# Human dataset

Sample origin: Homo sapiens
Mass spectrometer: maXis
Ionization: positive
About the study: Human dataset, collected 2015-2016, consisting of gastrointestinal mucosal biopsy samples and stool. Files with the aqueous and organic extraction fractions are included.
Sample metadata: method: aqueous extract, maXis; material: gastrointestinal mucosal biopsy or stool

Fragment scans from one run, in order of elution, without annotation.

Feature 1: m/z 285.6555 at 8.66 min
<mz>184.071 136.932 162.944 112.992 210.968 104.108 118.921 125.001 192.957 149.034 180.958 222.014 198.966 163.016 154.939 241.003 208.004 135.925 259.133 130.020 101.948 98.985 163.997 200.088 181.041 247.118 135.948 214.986 157.982 156.981 269.305 109.952 226.019</mz>
<h>999 732 652 414 396 360 354 337 225 176 158 151 148 145 125 124 122 105 105 102 92 91 91 91 88 88 87 87 85 84 84 80 80</h>

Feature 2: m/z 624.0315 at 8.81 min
<mz>622.029 540.006 477.990 558.016 475.994 393.970 455.986</mz>
<h>999 129 56 47 38 31 30</h>

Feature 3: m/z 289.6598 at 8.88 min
<mz>184.075 136.931 237.991 196.926 199.933 154.939 258.000 112.990 162.947 259.008 252.960 214.939 198.929 170.912 254.963 124.998 256.011 269.005 271.012 226.008 272.965 192.955 98.983 156.994 211.974 224.047 104.104 233.943 212.950 257.002 195.944 240.103 178.922 205.045 254.022 210.934</mz>
<h>999 438 412 322 322 308 308 306 301 293 277 267 247 237 233 225 225 223 215 209 209 199 197 195 191 191 189 187 185 179 173 173 171 171 171 167</h>

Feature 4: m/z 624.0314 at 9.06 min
<mz>622.029 540.005 477.987 558.016 393.970 475.993</mz>
<h>999 128 57 42 35 32</h>

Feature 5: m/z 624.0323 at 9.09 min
<mz>622.029 540.005 477.990 558.015 475.994</mz>
<h>999 123 44 39 34</h>

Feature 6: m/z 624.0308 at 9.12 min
<mz>622.029 540.006 477.990 558.016 475.995 624.032</mz>
<h>999 125 54 50 32 30</h>

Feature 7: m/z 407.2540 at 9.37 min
<mz>169.026 112.998 170.027 323.221 95.087 136.045 208.994 195.080 301.046 305.124 290.107 322.979 119.083 137.134 239.997 286.862 309.751 102.886 111.112 121.131 162.137 307.043 330.787 363.237 101.948 209.071 61.043 96.090 147.109 395.960 149.127 136.929 270.920 274.879 299.091 135.116</mz>
<h>999 820 110 103 93 91 90 89 85 85 84 82 81 81 81 81 81 80 76 76 76 76 75 75 74 72 71 71 71 71 70 68 67 67 67 66</h>

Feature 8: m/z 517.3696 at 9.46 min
<mz>517.370 139.049 403.100 240.955 320.897 399.237 382.469 250.953 407.046 239.950 369.423 258.966 365.927 195.965 182.977 404.144 458.192 143.010 184.072 273.107 330.049 442.812 250.985 263.868 292.924 294.917 153.056 325.689 457.208 310.999 104.107 125.059 238.953 370.361 438.496 447.208</mz>
<h>999 58 58 56 55 55 53 51 51 50 49 48 48 47 45 44 44 43 43 43 43 43 42 42 42 42 41 41 41 40 40 40 40 40 40 40</h>

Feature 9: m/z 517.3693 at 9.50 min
<mz>517.370 192.960 469.520 349.193 283.099 323.921 437.093 374.774 437.888 168.986 342.103 248.965 123.115 145.091 203.915 471.126 223.955 340.093 409.442 204.939 318.325 318.801 415.199 459.253 306.966 437.197 249.797 456.553 124.055 168.946 258.974 262.977 474.051 238.937 471.223 154.945</mz>
<h>999 123 107 92 87 85 82 81 80 79 76 72 71 71 71 71 70 70 70 69 69 69 69 69 67 67 66 66 65 65 65 65 65 64 64 61</h>

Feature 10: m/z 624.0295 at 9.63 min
<mz>622.029 540.006 477.988 558.015</mz>
<h>999 114 47 47</h>

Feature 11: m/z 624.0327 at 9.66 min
<mz>622.029 540.005 477.989 558.015 475.994 393.969</mz>
<h>999 115 59 55 34 30</h>

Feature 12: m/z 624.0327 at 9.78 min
<mz>622.028 540.006 558.013 477.989 393.970</mz>
<h>999 124 44 36 31</h>

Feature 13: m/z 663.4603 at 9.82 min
<mz>663.464 622.014 233.125 578.125 133.969 360.689 385.269 136.089 521.886 355.837 260.880 560.734 570.475 184.080 627.179 254.138 489.206 492.990 395.964 661.743 391.226 421.470 500.736 591.212 561.177 592.178 467.832 550.152 407.853 509.000 238.934 537.205 444.267 392.900 481.262 523.406</mz>
<h>999 102 77 59 57 57 57 56 55 55 54 54 54 53 52 51 51 51 50 50 50 50 50 50 49 49 48 48 47 47 46 46 46 45 45 45</h>

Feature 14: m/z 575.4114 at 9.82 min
<mz>575.410 518.187 384.039 184.073 495.703 350.067 292.955 212.867 442.088 274.065 191.007 193.026 265.040 319.217 275.100 289.014 519.792 529.172 369.040 487.201 549.172 282.919 313.990 157.008 447.234 514.687 556.176 292.060 315.880 496.377 115.964 134.086 201.108 225.007 254.891 340.295</mz>
<h>999 61 38 36 35 35 34 33 33 32 31 31 31 31 30 29 29 29 29 29 29 28 28 28 28 28 28 27 27 27 27 27 27 27 27 27</h>

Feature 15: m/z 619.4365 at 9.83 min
<mz>540.004 619.437 558.017 477.987 475.992 393.970 455.985 415.974 331.955 413.973 351.960 541.006 269.937 457.983 478.994 329.958 309.950 168.003 411.984 333.949 559.023 494.006 248.980 373.967 289.943 206.968 353.960 270.988 311.945 349.963 371.963 125.991 245.939 186.968 287.947 247.932</mz>
<h>999 556 355 284 276 237 213 150 150 123 119 110 69 69 63 60 57 54 52 52 49 48 45 42 42 40 40 40 39 36 35 34 34 33 33 33</h>

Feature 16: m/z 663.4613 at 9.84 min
<mz>663.461 622.030 595.667 344.109 652.345 358.002 506.211 539.144 452.899 492.213 530.684 237.933 175.147 523.989 492.160 504.171 559.001 320.064 360.103 521.145 310.887 412.881 500.830 217.101 227.132 284.102 378.091 486.349 556.153 441.950 463.250 496.776 614.142 197.982 464.158 621.613</mz>
<h>999 142 55 52 52 50 50 48 47 46 45 45 44 44 43 43 42 42 42 42 41 41 41 40 40 40 40 40 40 40 40 40 40 39 39 39</h>

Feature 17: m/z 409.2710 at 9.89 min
<mz>113.000 169.025 170.029 94.988 341.228 260.838 186.129 170.002 262.022 304.923 295.906 310.838 374.963 151.016 224.969 290.959 358.356 204.015 256.849 322.947 337.200 139.030 286.937 360.946 143.006 313.888 307.203 224.879 320.281 139.014 145.031 197.182 300.118 136.071 141.023 237.089</mz>
<h>999 816 140 112 107 94 86 85 83 82 80 78 76 74 74 74 74 72 71 71 71 69 69 68 67 67 65 64 64 63 63 63 63 62 62 62</h>

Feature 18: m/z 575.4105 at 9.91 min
<mz>575.411 493.260 203.103 337.134 144.086 235.791 163.002 317.204 168.955 504.180 573.201 445.740 172.937 262.899 388.804 455.822 528.792 443.994 210.966 354.037 473.453 508.152 230.884 241.955 169.023 184.077 193.123 204.974 480.695 459.518 510.172 431.184 336.075 379.924 474.003 500.010</mz>
<h>999 19 19 18 18 18 18 17 16 16 16 16 16 15 15 15 15 15 14 14 14 14 14 14 14 14 14 14 14 14 14 13 13 13 13 13</h>

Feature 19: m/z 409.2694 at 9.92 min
<mz>112.999 169.025 111.114 94.987 114.003 209.106 320.021 349.922 170.025 339.221 231.871 229.062 314.113 392.096 203.969 319.345 107.087 297.067 344.024 275.909 323.197 218.964 249.826 271.084 362.134 99.079 172.952 218.885 272.078 321.133 294.972 320.113 95.080 137.001 186.969 196.925</mz>
<h>999 917 179 138 107 98 90 81 78 77 74 73 73 73 71 71 69 69 69 67 67 66 66 65 65 63 63 63 63 63 62 62 60 60 60 60</h>

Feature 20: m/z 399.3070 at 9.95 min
<mz>399.307 115.964 117.957 131.970 98.962 177.979 370.985 247.943 337.989 116.967 206.965 229.928 373.955 267.940 254.924 341.232 353.977 243.942 350.958 277.976 289.965 338.204 307.966 312.919 273.100 118.966 319.971 190.994 270.930 287.959 370.938 358.978 238.919 289.995 323.228</mz>
<h>999 107 79 54 48 45 42 41 38 35 34 34 30 29 29 28 28 28 27 26 26 26 26 26 25 25 25 25 25 25 25 24 24 23 23</h>

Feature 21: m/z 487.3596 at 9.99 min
<mz>487.360 305.154 150.946 168.964 224.987 154.943 136.923 339.218 476.211 244.989 337.205 429.203 141.004 415.188 118.925 279.907 320.092 419.174 475.203 271.875 309.891 456.205 465.225 176.979 324.179 468.073 482.027 485.248 395.152</mz>
<h>999 21 18 11 11 8 8 8 6 6 6 6 6 6 5 5 5 5 5 5 5 5 5 5 5 5 5 5 5</h>

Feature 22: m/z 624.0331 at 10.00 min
<mz>622.029 540.004 477.989 558.014 475.994</mz>
<h>999 121 44 43 34</h>

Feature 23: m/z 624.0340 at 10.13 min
<mz>622.028 540.005 477.988 558.015 475.995</mz>
<h>999 123 46 44 31</h>

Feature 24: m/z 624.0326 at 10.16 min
<mz>622.029 540.004 477.987 558.015 624.034 475.994</mz>
<h>999 116 58 37 32 30</h>

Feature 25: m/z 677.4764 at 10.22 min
<mz>677.481 184.074 357.103 648.954 468.198 469.693 562.847 452.510 570.403 229.010 232.120 605.179 674.975 225.025 272.837 542.245 232.936 615.277 96.992 422.815 477.985 379.905 144.069 480.137 503.720 479.248 516.051 529.585 133.088 206.979 99.988 446.909 571.797 188.103 615.845 630.116</mz>
<h>999 198 107 105 101 101 96 94 94 93 89 89 89 87 87 87 86 86 85 85 85 83 82 82 82 80 79 79 78 76 75 75 75 73 73 73</h>

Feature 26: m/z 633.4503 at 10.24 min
<mz>633.451 521.945 622.043 383.786 311.259 368.968 205.938 622.004 296.910 367.933 350.019 464.227 469.710 489.227 212.992 415.189 488.168 390.128 468.241 497.250 252.864 381.858 562.323 314.054 352.029 570.361 275.923 546.485 548.170 282.942 495.220 531.230 531.606 537.221 627.496 401.041</mz>
<h>999 95 70 54 52 51 48 47 46 46 45 45 45 45 44 42 42 41 41 41 41 41 41 40 40 40 39 39 39 38 38 38 38 38 38 38</h>

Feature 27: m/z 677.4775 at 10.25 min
<mz>677.473 353.887 250.875 528.134 431.023 263.943 558.179 168.962 251.155 386.047 521.495 292.169 592.236 471.174 556.961 675.474 341.302 626.295 546.513 209.043 347.670 500.251 156.963 268.877 280.811 319.196 324.146 435.306 447.208 480.089 539.316 599.654 238.959 160.078 285.183 573.197</mz>
<h>999 64 62 62 59 56 56 54 54 54 53 51 51 50 50 50 49 48 48 47 47 47 46 46 46 46 46 46 46 46 46 46 45 44 44 44</h>

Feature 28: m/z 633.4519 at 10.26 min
<mz>633.451 591.167 367.097 477.228 314.082 338.048 353.135 538.701 352.892 411.947 483.230 490.727 631.436 467.208 502.207 580.899 372.693 556.196 231.003 322.808 384.976 301.347 488.982 547.122 371.964 473.220 343.847 414.018 430.879 524.140 532.212 263.226 504.172 519.692 564.714 172.924</mz>
<h>999 62 53 49 47 45 45 45 43 42 42 42 42 42 40 40 40 40 39 39 39 38 37 37 36 36 36 36 36 36 36 35 35 35 35 34</h>

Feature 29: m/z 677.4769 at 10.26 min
<mz>677.477 184.069 386.102 628.838 516.544 404.424 358.063 212.998 341.169 350.772 344.926 412.404 556.984 656.317 168.950 352.149 294.870 139.153 567.261 344.065 412.085 594.655 555.642 577.235 303.933 337.205 322.912 622.869 365.947 446.178 506.668 193.057 304.909 364.919 424.913 470.993</mz>
<h>999 68 53 51 50 49 49 45 44 44 43 43 42 42 41 41 40 40 40 38 38 38 37 37 36 36 36 36 35 34 34 34 34 34 34 34</h>

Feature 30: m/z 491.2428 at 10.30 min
<mz>322.344 488.358 150.944 168.957 340.357 477.216 192.960 491.249 186.963 435.212 238.950 224.986 341.244 322.393 344.071 359.243 155.012 172.952 304.874 213.044 280.964 454.740 473.226 166.122 414.930 487.241 136.929 263.142 142.022 190.972 221.276 323.219 449.239 451.237 97.027 269.851</mz>
<h>999 365 302 281 218 189 160 160 153 139 131 113 111 108 107 107 103 103 103 102 100 100 100 98 98 98 97 97 95 95 95 95 95 95 94 94</h>

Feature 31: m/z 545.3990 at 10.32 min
<mz>545.398 317.184 365.684 357.378 372.889 169.020 176.943 239.967 503.064 285.953 258.965 191.038 432.173 147.837 182.934 318.052 469.232 191.916 402.002 460.227 493.212 238.956 326.922 485.227 543.201 240.966 333.130 461.239 540.190 163.908 217.145 276.929 311.966 331.226 405.089 435.119</mz>
<h>999 31 27 25 25 22 22 22 22 21 21 20 20 20 20 20 20 20 19 19 19 19 19 19 19 18 18 18 18 18 18 18 18 18 18 18</h>

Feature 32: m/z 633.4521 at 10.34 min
<mz>633.453 483.729 468.991 351.137 252.096 503.698 325.222 609.171 317.176 350.977 226.973 459.221 166.063 357.950 450.704 193.054 214.115 577.216 349.119 226.158 358.112 489.735 570.299 619.154 288.169 316.857 341.176 492.788 282.889 491.249 255.886 327.073 456.163 554.817 584.671 150.941</mz>
<h>999 19 19 17 17 16 16 16 16 15 15 15 14 14 14 14 14 14 14 14 14 14 14 14 13 13 13 13 13 13 13 13 13 13 13 12</h>

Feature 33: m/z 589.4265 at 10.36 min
<mz>589.427 168.956 210.935 187.942 271.130 525.234 374.914 249.304 393.203 232.123 392.956 276.969 467.178 189.005 221.028 310.891 391.958 395.331 451.186 587.632 349.967 366.956 511.218 171.065 352.388 240.955 374.012 136.059 117.959 318.063 473.211 549.980 214.995 434.974 466.855 510.722</mz>
<h>999 18 16 16 13 12 12 12 12 12 12 11 11 11 11 11 10 10 10 10 10 10 10 10 10 10 10 9 9 9 9 9 9 9 9 9</h>

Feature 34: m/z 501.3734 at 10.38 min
<mz>501.374 184.070 498.267 357.167 212.986 364.741 232.099 281.174 341.107 402.342 297.881 224.975 294.969 410.934 431.197 436.341 181.979 359.190 359.254 375.893 388.044 425.201 91.055 418.155 202.996 396.221 396.757 417.244 498.772 252.953 475.207 223.160 331.164 341.187 449.175 157.043</mz>
<h>999 22 20 19 17 17 17 17 17 17 16 16 16 16 15 15 15 15 15 15 15 15 14 14 14 14 14 14 14 14 14 13 13 13 13 13</h>

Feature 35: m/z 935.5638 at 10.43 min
<mz>935.568 692.890 683.898 532.382 497.508 136.080 424.445 395.113 879.094 425.882 684.226 769.321 823.461 879.477 344.238 439.201 830.374 440.286 178.011 249.093 277.071 387.127 573.878 716.958 349.249 663.576 118.082 841.203 233.088 595.732 299.170 564.690 656.229 788.506 932.625 487.192</mz>
<h>999 48 48 47 46 42 41 41 41 40 39 39 39 39 39 39 39 38 38 38 38 38 38 38 37 37 36 36 36 36 35 35 35 35 35 34</h>

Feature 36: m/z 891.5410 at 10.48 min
<mz>891.541 169.022 552.194 324.154 480.734 341.308 801.305 528.210 360.965 253.146 556.421 714.338 788.674 641.341 621.840 700.776 793.213 254.106 715.807 883.442 123.133 551.240 457.315 236.118 396.443 594.635 733.837 740.278 798.159 340.883 427.156 561.752 720.228 94.993 98.057 229.137</mz>
<h>999 26 23 21 19 19 17 17 17 16 16 16 16 16 16 16 16 15 15 15 15 15 15 14 14 14 14 14 14 14 14 14 14 13 13 13</h>

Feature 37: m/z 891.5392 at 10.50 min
<mz>891.541 627.067 169.024 706.974 129.100 565.584 584.324 831.247 659.316 344.187 731.090 786.657 791.084 226.868 335.174 321.183 630.536 683.357 228.983 594.368 654.930 682.780 799.447 216.137 222.150 438.034 496.598 626.351 347.703 429.067 227.132 496.244 653.139 722.628 787.065 136.075</mz>
<h>999 38 33 27 26 26 25 24 24 23 23 23 23 23 22 22 22 22 22 22 22 22 22 21 21 21 21 21 21 21 21 21 21 21 21 20</h>

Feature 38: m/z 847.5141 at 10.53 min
<mz>847.515 226.158 139.087 714.296 129.102 534.451 521.977 549.032 385.144 839.096 133.085 191.126 475.087 510.280 557.195 658.291 529.681 538.512 228.129 304.141 200.094 229.113 562.016 594.310 160.043 351.193 501.092 726.234 188.144 354.183 530.726 567.996 640.309 643.081 272.890 558.173</mz>
<h>999 18 15 15 14 14 13 13 13 13 12 12 12 12 12 12 12 12 12 12 12 12 12 12 12 11 11 11 11 11 11 11 11 11 11 11</h>

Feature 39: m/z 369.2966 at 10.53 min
<mz>369.295 229.924 293.176 160.968 281.969 311.177 288.991 298.001 345.236 238.110 249.122 331.334 313.944 328.915 149.134 301.188 247.939 270.024 308.981 155.012 239.085 313.194 150.008</mz>
<h>999 74 74 50 48 48 48 45 45 44 42 42 41 41 41 40 39 39 39 38 38 38 37</h>

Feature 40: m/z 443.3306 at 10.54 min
<mz>443.332 206.925 311.187 268.127 156.057 169.027 376.684 252.036 163.043 202.896 316.825 204.999 425.147 414.168 424.150 203.986 331.207 205.076 359.197 315.915 378.889 440.219 322.082 149.090 179.001 297.071 91.054 154.940 333.940 397.954 176.977 242.092 281.097 334.949 335.871 421.233</mz>
<h>999 122 115 96 94 90 87 86 85 85 85 83 83 81 81 79 79 78 78 75 75 75 74 72 72 72 71 71 71 71 70 70 70 70 70 70</h>
